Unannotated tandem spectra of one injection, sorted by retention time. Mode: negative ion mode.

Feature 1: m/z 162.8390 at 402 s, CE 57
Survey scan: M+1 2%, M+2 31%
+++ (over 50%): m/z 162.839
+ (up to 10%): m/z 162.873 162.795

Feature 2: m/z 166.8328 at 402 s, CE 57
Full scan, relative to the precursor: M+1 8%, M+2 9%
+++ (over 50%): m/z 166.833
+ (up to 10%): m/z 156.560 89.947 63.653

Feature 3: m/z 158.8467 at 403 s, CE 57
+++ (over 50%): m/z 158.847
+ (up to 10%): m/z 111.012 99.814 94.627 93.591 68.449 58.181 51.681

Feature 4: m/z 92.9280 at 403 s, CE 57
+++ (over 50%): m/z 92.928
++ (10 to 50%): m/z 60.884

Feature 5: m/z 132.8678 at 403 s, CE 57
+++ (over 50%): m/z 132.868
++ (10 to 50%): m/z 115.921
+ (up to 10%): m/z 99.926 96.970 78.959 70.893

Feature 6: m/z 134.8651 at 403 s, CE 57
+++ (over 50%): m/z 134.865
++ (10 to 50%): m/z 99.926
+ (up to 10%): m/z 85.878

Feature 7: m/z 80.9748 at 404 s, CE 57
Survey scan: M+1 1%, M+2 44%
+++ (over 50%): m/z 71.914 60.231

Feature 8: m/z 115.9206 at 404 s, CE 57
+++ (over 50%): m/z 115.921 99.926
+ (up to 10%): m/z 99.856

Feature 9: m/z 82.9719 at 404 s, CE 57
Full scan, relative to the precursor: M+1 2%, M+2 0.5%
+++ (over 50%): m/z 80.599 72.593 62.669 59.947 54.496 52.559 51.235 51.212

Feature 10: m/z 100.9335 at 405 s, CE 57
+++ (over 50%): m/z 100.934
++ (10 to 50%): m/z 88.932 69.027

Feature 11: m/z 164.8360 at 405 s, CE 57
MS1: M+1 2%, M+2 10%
+++ (over 50%): m/z 164.836
+ (up to 10%): m/z 164.869 164.795

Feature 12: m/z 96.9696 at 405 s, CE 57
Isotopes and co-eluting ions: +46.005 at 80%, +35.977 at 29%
+++ (over 50%): m/z 78.959
++ (10 to 50%): m/z 96.970
+ (up to 10%): m/z 66.974

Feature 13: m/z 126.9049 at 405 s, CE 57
+++ (over 50%): m/z 126.905
+ (up to 10%): m/z 103.980 61.923 58.931

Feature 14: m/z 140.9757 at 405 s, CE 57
+++ (over 50%): m/z 134.773 70.946
++ (10 to 50%): m/z 117.860 75.810 52.996 50.520

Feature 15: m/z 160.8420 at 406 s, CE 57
+++ (over 50%): m/z 160.842
+ (up to 10%): m/z 160.878 160.817 160.810 160.798

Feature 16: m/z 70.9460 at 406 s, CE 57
+++ (over 50%): m/z 70.946 56.147

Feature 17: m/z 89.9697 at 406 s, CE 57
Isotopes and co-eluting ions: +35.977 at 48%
+++ (over 50%): m/z 87.549 64.719 59.003

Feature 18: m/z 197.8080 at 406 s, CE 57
+++ (over 50%): m/z 197.808 162.839
++ (10 to 50%): m/z 160.842
+ (up to 10%): m/z 162.881 162.806

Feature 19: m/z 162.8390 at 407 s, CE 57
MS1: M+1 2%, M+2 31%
+++ (over 50%): m/z 162.839
+ (up to 10%): m/z 162.875 162.794

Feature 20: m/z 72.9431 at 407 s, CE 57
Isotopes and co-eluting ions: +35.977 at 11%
+++ (over 50%): m/z 58.306 55.412

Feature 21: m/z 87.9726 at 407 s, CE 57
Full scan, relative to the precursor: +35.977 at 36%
+++ (over 50%): m/z 69.656 55.280 52.426

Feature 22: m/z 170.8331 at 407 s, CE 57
+++ (over 50%): m/z 170.833
++ (10 to 50%): m/z 126.881
+ (up to 10%): m/z 169.290 154.044 117.513 76.568 60.210 55.225

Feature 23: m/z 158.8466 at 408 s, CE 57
+++ (over 50%): m/z 158.847
+ (up to 10%): m/z 119.469 110.775 90.838 83.999 54.200

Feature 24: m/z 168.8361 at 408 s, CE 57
+++ (over 50%): m/z 168.836
+ (up to 10%): m/z 113.930 83.060 53.949

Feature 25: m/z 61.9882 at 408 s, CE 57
+++ (over 50%): m/z 61.988

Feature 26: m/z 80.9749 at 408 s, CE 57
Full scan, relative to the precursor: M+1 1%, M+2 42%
+++ (over 50%): m/z 73.354 66.680 63.865

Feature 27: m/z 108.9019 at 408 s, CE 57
+++ (over 50%): m/z 108.902
++ (10 to 50%): m/z 84.006 83.195 72.162 57.820 52.128

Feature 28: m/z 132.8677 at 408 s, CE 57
+++ (over 50%): m/z 115.921
++ (10 to 50%): m/z 132.868 99.926
+ (up to 10%): m/z 122.921 115.941 104.927 100.934 97.931 96.969 89.052

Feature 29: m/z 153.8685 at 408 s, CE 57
+++ (over 50%): m/z 153.869
+ (up to 10%): m/z 118.900

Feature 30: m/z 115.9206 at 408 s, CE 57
+++ (over 50%): m/z 115.921 99.926
+ (up to 10%): m/z 83.895

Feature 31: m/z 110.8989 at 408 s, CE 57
+++ (over 50%): m/z 110.899
++ (10 to 50%): m/z 99.216 93.914 83.617 67.794 59.528 57.244 57.142 51.536

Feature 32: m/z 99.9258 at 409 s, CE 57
+++ (over 50%): m/z 99.926
+ (up to 10%): m/z 89.083

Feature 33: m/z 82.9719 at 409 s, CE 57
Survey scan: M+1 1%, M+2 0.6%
+++ (over 50%): m/z 72.553 55.502

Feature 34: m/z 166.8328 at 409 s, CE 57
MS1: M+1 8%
+++ (over 50%): m/z 166.834
+ (up to 10%): m/z 160.243 111.360 93.580 57.323

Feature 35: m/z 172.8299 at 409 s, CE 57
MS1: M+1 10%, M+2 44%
+++ (over 50%): m/z 172.830
+ (up to 10%): m/z 128.878 113.113 111.019 83.995 71.966

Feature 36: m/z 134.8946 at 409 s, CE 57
+++ (over 50%): m/z 134.895
++ (10 to 50%): m/z 99.926

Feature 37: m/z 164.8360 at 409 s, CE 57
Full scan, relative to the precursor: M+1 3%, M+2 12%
+++ (over 50%): m/z 164.836
+ (up to 10%): m/z 100.867

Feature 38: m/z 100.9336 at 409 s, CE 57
+++ (over 50%): m/z 100.934
++ (10 to 50%): m/z 71.101

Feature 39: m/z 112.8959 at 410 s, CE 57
+++ (over 50%): m/z 68.996
+ (up to 10%): m/z 112.896

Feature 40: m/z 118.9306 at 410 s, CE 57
+++ (over 50%): m/z 101.924 73.522 73.218

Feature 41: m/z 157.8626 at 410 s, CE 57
+++ (over 50%): m/z 157.863
+ (up to 10%): m/z 118.439 71.446 70.045 62.400 56.400 56.139

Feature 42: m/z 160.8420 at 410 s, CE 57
+++ (over 50%): m/z 160.842
+ (up to 10%): m/z 160.884 160.809

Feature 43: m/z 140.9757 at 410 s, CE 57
+++ (over 50%): m/z 70.946
++ (10 to 50%): m/z 136.799 93.361 67.244 62.649 55.480 54.297

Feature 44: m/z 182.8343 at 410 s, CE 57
+++ (over 50%): m/z 108.902
++ (10 to 50%): m/z 139.093

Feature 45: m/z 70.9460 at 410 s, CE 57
+++ (over 50%): m/z 68.237 68.046 67.404 67.392 66.928 66.688 62.645 62.611 61.190 59.813 58.490 58.317 57.641 56.287 54.654 54.511 53.788 52.990 52.970 52.767 51.921

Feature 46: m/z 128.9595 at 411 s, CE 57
+++ (over 50%): m/z 115.195 89.533 66.524 53.721 51.454

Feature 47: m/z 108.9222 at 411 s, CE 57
+++ (over 50%): m/z 101.011 75.337

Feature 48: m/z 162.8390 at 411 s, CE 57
+++ (over 50%): m/z 162.839
+ (up to 10%): m/z 162.872 162.796

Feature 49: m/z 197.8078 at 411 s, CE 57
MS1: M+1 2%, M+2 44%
+++ (over 50%): m/z 197.808 162.839
++ (10 to 50%): m/z 160.842
+ (up to 10%): m/z 162.872 162.799

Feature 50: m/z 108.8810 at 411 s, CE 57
+++ (over 50%): m/z 91.963 75.800 68.755 65.292 62.369 60.658 58.161 53.401

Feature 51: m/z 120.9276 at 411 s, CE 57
+++ (over 50%): m/z 115.930 106.015 78.985

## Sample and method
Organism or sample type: Homo sapiens; Rickettsia parkeri
Instrument: Thermo Q Exactive HF hybrid Orbitrap
Sample: time: 4 days; strain: A549; material: A549 cells; treatment: Rickettsia parkeri infection; genotype: Rickettsia parkeri & human
Data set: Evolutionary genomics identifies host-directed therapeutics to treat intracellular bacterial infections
